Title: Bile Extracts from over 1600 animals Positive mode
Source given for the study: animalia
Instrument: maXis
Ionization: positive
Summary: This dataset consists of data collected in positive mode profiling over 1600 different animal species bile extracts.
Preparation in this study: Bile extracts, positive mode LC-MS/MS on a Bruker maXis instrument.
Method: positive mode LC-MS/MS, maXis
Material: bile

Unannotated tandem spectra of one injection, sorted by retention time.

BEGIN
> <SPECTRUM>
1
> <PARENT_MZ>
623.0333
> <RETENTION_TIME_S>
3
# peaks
125.991 / 4;
269.938 / 4;
287.948 / 4;
289.944 / 9;
291.938 / 4;
309.951 / 4;
311.950 / 4;
329.956 / 4;
331.953 / 10;
333.954 / 5;
351.958 / 8;
353.961 / 4;
373.969 / 5;
393.971 / 20;
395.963 / 4;
413.977 / 16;
415.970 / 12;
416.952 / 4;
455.987 / 20;
457.982 / 6;
475.992 / 23;
477.989 / 39;
478.984 / 5;
540.005 / 100;
541.008 / 13;
558.020 / 33;
559.024 / 4;
623.033 / 97
END

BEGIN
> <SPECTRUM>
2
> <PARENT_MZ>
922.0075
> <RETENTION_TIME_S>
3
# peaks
557.936 / 5;
789.993 / 5;
922.011 / 100
END

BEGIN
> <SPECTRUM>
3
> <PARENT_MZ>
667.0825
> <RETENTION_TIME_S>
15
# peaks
104.097 / 6;
106.951 / 16;
122.925 / 21;
124.920 / 6;
158.967 / 35;
169.981 / 9;
174.936 / 8;
185.960 / 15;
200.947 / 12;
226.952 / 100;
237.963 / 6;
242.865 / 7;
242.924 / 30;
244.927 / 7;
258.903 / 13;
262.929 / 9;
272.952 / 10;
280.091 / 11;
288.923 / 22;
289.923 / 5;
304.896 / 8;
305.965 / 10;
321.938 / 6;
330.885 / 7;
362.909 / 10;
378.896 / 14;
430.909 / 9;
622.028 / 30
END

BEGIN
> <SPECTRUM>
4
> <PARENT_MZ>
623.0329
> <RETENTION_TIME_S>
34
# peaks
125.991 / 4;
247.931 / 5;
269.938 / 5;
287.948 / 4;
289.945 / 8;
290.928 / 5;
291.941 / 4;
292.920 / 4;
329.955 / 4;
331.956 / 9;
333.951 / 4;
351.955 / 8;
353.955 / 8;
354.940 / 4;
373.965 / 6;
393.969 / 21;
413.977 / 16;
415.973 / 12;
455.984 / 19;
457.983 / 5;
475.993 / 23;
477.990 / 38;
478.985 / 7;
540.004 / 100;
541.005 / 12;
558.013 / 35;
559.022 / 4;
623.032 / 96
END

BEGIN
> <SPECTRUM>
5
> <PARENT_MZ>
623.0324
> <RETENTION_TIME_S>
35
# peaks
125.991 / 4;
245.936 / 4;
267.943 / 4;
269.937 / 5;
274.935 / 4;
289.941 / 6;
290.926 / 5;
291.932 / 5;
329.954 / 6;
331.955 / 11;
333.949 / 5;
351.960 / 11;
353.961 / 5;
373.965 / 6;
393.972 / 22;
413.975 / 14;
415.975 / 14;
416.962 / 4;
455.984 / 23;
457.984 / 6;
475.993 / 20;
477.990 / 36;
478.992 / 5;
540.006 / 98;
541.009 / 12;
558.015 / 37;
559.019 / 5;
623.031 / 100
END

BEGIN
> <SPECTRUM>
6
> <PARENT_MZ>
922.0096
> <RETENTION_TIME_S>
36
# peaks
135.003 / 5;
307.877 / 4;
789.993 / 9;
922.016 / 100
END

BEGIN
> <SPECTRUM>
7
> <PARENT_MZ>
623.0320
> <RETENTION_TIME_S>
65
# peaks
269.937 / 6;
287.950 / 4;
289.938 / 8;
290.929 / 6;
291.943 / 4;
331.953 / 11;
333.950 / 4;
349.968 / 4;
351.962 / 10;
353.955 / 5;
373.964 / 4;
391.978 / 4;
393.969 / 22;
395.969 / 4;
413.977 / 14;
415.972 / 17;
416.958 / 4;
455.987 / 20;
457.984 / 6;
475.990 / 20;
477.989 / 44;
540.005 / 100;
541.008 / 11;
558.016 / 33;
559.016 / 4;
623.032 / 98
END

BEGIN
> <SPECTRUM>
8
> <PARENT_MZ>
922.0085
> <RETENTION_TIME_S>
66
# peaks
789.979 / 6;
922.006 / 100
END

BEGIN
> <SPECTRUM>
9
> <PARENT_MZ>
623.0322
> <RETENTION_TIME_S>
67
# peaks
125.990 / 4;
204.975 / 4;
245.939 / 4;
247.935 / 4;
269.937 / 3;
287.947 / 5;
289.944 / 8;
290.926 / 4;
291.942 / 4;
311.943 / 4;
329.955 / 6;
331.955 / 14;
351.959 / 8;
353.955 / 6;
373.966 / 5;
393.968 / 21;
395.971 / 4;
413.977 / 15;
415.967 / 11;
455.987 / 21;
457.985 / 7;
475.992 / 21;
477.990 / 41;
478.984 / 6;
540.006 / 95;
541.006 / 13;
558.017 / 35;
623.032 / 100
END

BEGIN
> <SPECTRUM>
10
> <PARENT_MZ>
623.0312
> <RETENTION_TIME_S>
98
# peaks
125.989 / 4;
269.941 / 4;
289.939 / 6;
290.926 / 5;
291.941 / 5;
331.956 / 10;
351.963 / 8;
352.946 / 5;
353.957 / 6;
373.964 / 4;
391.971 / 4;
393.969 / 26;
395.959 / 4;
413.974 / 14;
415.975 / 18;
455.987 / 20;
457.980 / 7;
475.992 / 22;
477.988 / 40;
478.987 / 5;
540.005 / 100;
541.013 / 13;
558.015 / 38;
559.025 / 5;
623.031 / 96
END

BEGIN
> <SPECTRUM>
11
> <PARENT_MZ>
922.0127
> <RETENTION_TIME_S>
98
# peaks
301.148 / 4;
421.039 / 4;
644.012 / 10;
677.936 / 5;
789.947 / 5;
922.013 / 100
END

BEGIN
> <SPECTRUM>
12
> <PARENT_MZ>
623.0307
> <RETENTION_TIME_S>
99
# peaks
125.992 / 5;
269.933 / 4;
287.952 / 5;
289.944 / 8;
290.924 / 5;
291.938 / 4;
309.955 / 4;
311.948 / 4;
329.957 / 4;
331.957 / 13;
351.959 / 10;
352.943 / 4;
353.955 / 4;
373.956 / 4;
393.971 / 23;
395.960 / 4;
413.975 / 14;
415.975 / 13;
455.985 / 20;
457.983 / 7;
475.992 / 22;
477.989 / 43;
478.984 / 6;
540.006 / 100;
541.007 / 14;
558.016 / 35;
559.023 / 4;
623.032 / 97
END

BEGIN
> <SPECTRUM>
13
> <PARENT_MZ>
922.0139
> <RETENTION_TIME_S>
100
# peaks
357.230 / 4;
599.962 / 3;
622.034 / 4;
789.972 / 7;
790.014 / 6;
809.583 / 4;
922.008 / 100
END

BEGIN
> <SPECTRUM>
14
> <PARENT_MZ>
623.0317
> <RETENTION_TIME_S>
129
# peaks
125.989 / 4;
204.972 / 4;
245.937 / 5;
269.939 / 5;
287.945 / 4;
289.941 / 6;
309.954 / 4;
311.943 / 4;
329.955 / 5;
331.952 / 11;
333.944 / 4;
351.961 / 11;
353.956 / 7;
373.964 / 4;
393.969 / 19;
395.968 / 4;
413.975 / 16;
415.970 / 15;
455.985 / 19;
457.985 / 7;
475.994 / 25;
477.988 / 40;
478.989 / 6;
540.006 / 100;
541.007 / 11;
558.018 / 34;
559.018 / 5;
623.033 / 89
END

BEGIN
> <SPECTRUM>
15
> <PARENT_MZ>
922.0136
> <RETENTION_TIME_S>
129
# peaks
198.118 / 4;
644.030 / 5;
677.960 / 6;
678.002 / 4;
922.015 / 100
END

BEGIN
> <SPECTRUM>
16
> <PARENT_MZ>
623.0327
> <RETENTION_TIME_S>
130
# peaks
125.991 / 4;
269.941 / 4;
287.946 / 5;
289.941 / 6;
291.938 / 3;
329.957 / 4;
331.951 / 12;
333.945 / 4;
349.966 / 3;
351.961 / 8;
353.956 / 5;
373.966 / 4;
393.969 / 22;
395.965 / 4;
411.976 / 4;
413.978 / 10;
415.973 / 16;
416.960 / 4;
455.986 / 21;
457.978 / 7;
475.994 / 21;
477.988 / 40;
478.991 / 5;
540.006 / 100;
541.012 / 11;
558.018 / 33;
559.018 / 5;
623.032 / 97
END

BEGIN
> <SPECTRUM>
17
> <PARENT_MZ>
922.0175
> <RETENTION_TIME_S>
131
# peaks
484.969 / 5;
789.994 / 5;
860.141 / 5;
922.007 / 100
END

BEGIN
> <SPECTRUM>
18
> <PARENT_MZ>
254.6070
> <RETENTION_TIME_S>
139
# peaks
98.086 / 21;
101.025 / 30;
113.019 / 26;
114.069 / 24;
135.002 / 21;
139.072 / 23;
142.094 / 26;
167.091 / 34;
173.137 / 26;
205.082 / 23;
219.025 / 40;
219.049 / 50;
220.065 / 100;
220.094 / 22;
220.924 / 22;
221.070 / 56;
247.086 / 29
END

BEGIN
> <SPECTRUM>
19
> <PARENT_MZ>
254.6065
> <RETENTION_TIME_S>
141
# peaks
113.020 / 39;
131.022 / 18;
151.052 / 9;
155.052 / 9;
167.041 / 10;
167.093 / 36;
190.041 / 9;
195.122 / 10;
204.992 / 8;
205.036 / 11;
218.049 / 20;
219.060 / 44;
220.016 / 9;
220.062 / 100;
221.071 / 100;
228.094 / 9;
233.076 / 23;
234.080 / 9;
245.072 / 11;
247.087 / 16
END

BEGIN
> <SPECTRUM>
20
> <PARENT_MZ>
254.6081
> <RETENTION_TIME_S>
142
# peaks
97.062 / 10;
107.087 / 12;
109.100 / 11;
113.024 / 34;
113.107 / 16;
116.107 / 13;
131.033 / 16;
136.061 / 15;
137.049 / 13;
138.066 / 14;
161.063 / 11;
167.090 / 35;
170.085 / 10;
191.098 / 11;
205.031 / 14;
207.065 / 12;
216.059 / 10;
219.053 / 47;
220.036 / 13;
220.064 / 48;
221.074 / 100;
249.064 / 10
END

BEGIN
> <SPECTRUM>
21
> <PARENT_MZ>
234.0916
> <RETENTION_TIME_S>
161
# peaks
109.073 / 16;
110.977 / 16;
122.971 / 13;
126.015 / 25;
142.075 / 18;
155.068 / 14;
163.070 / 29;
172.084 / 24;
181.089 / 51;
187.098 / 14;
204.091 / 12;
205.043 / 18;
231.056 / 100;
232.066 / 16
END

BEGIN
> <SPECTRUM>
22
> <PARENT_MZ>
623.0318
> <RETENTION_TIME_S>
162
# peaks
204.978 / 5;
245.936 / 4;
269.937 / 5;
287.949 / 4;
289.944 / 7;
311.949 / 5;
329.960 / 4;
331.953 / 12;
333.949 / 3;
351.960 / 9;
353.954 / 7;
373.966 / 4;
391.972 / 4;
393.967 / 16;
395.967 / 5;
413.976 / 14;
415.972 / 15;
416.961 / 3;
455.988 / 19;
457.980 / 7;
475.994 / 23;
477.988 / 42;
478.988 / 6;
540.005 / 100;
541.011 / 11;
558.017 / 36;
559.027 / 4;
623.033 / 90
END

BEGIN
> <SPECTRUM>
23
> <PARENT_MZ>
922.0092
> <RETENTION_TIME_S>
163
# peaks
226.024 / 6;
301.019 / 5;
301.073 / 34;
302.077 / 7;
455.878 / 4;
622.037 / 5;
644.013 / 6;
789.972 / 5;
922.008 / 100
END

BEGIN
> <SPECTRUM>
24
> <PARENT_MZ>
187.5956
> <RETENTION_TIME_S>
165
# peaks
134.054 / 91;
163.040 / 100
END

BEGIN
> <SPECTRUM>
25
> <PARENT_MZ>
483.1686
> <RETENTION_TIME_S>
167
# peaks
263.035 / 6;
275.087 / 13;
289.103 / 10;
291.091 / 6;
312.125 / 6;
315.103 / 8;
327.117 / 9;
329.129 / 6;
330.090 / 11;
330.129 / 11;
332.129 / 7;
342.166 / 7;
348.131 / 100;
349.131 / 22;
357.168 / 7;
358.141 / 12;
360.171 / 40;
361.175 / 11;
376.116 / 7;
376.167 / 49;
382.087 / 17;
385.199 / 23;
446.157 / 6;
451.120 / 6;
451.152 / 7;
455.136 / 59;
456.132 / 17;
483.172 / 12
END

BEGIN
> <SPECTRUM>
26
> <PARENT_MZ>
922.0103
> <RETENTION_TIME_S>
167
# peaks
301.072 / 12;
399.124 / 5;
486.862 / 7;
620.994 / 5;
644.028 / 5;
789.980 / 5;
898.834 / 5;
922.010 / 100
END

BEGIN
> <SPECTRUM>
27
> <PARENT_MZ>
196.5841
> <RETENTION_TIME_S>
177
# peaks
102.095 / 35;
103.061 / 35;
125.006 / 54;
130.086 / 73;
135.046 / 84;
136.052 / 72;
137.042 / 32;
149.066 / 59;
156.974 / 32;
161.056 / 37;
163.061 / 73;
164.070 / 31;
166.043 / 43;
173.077 / 100;
174.036 / 34;
174.985 / 76;
175.022 / 31;
176.076 / 74;
177.079 / 45;
189.078 / 31
END

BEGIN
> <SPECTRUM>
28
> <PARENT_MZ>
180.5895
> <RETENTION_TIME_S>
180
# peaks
128.047 / 9;
134.056 / 8;
135.048 / 14;
136.058 / 46;
143.055 / 12;
148.055 / 30;
154.060 / 10;
155.066 / 16;
162.053 / 12;
163.066 / 100;
164.044 / 11;
164.069 / 22;
166.032 / 10;
174.048 / 13;
175.033 / 22;
175.065 / 13
END

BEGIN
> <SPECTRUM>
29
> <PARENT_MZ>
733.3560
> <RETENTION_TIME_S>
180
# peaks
330.198 / 39;
331.193 / 8;
374.187 / 100;
375.186 / 28;
376.185 / 3
END

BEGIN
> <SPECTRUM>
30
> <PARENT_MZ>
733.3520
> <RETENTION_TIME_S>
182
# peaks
330.197 / 40;
331.200 / 7;
374.090 / 4;
374.185 / 100;
375.191 / 20
END
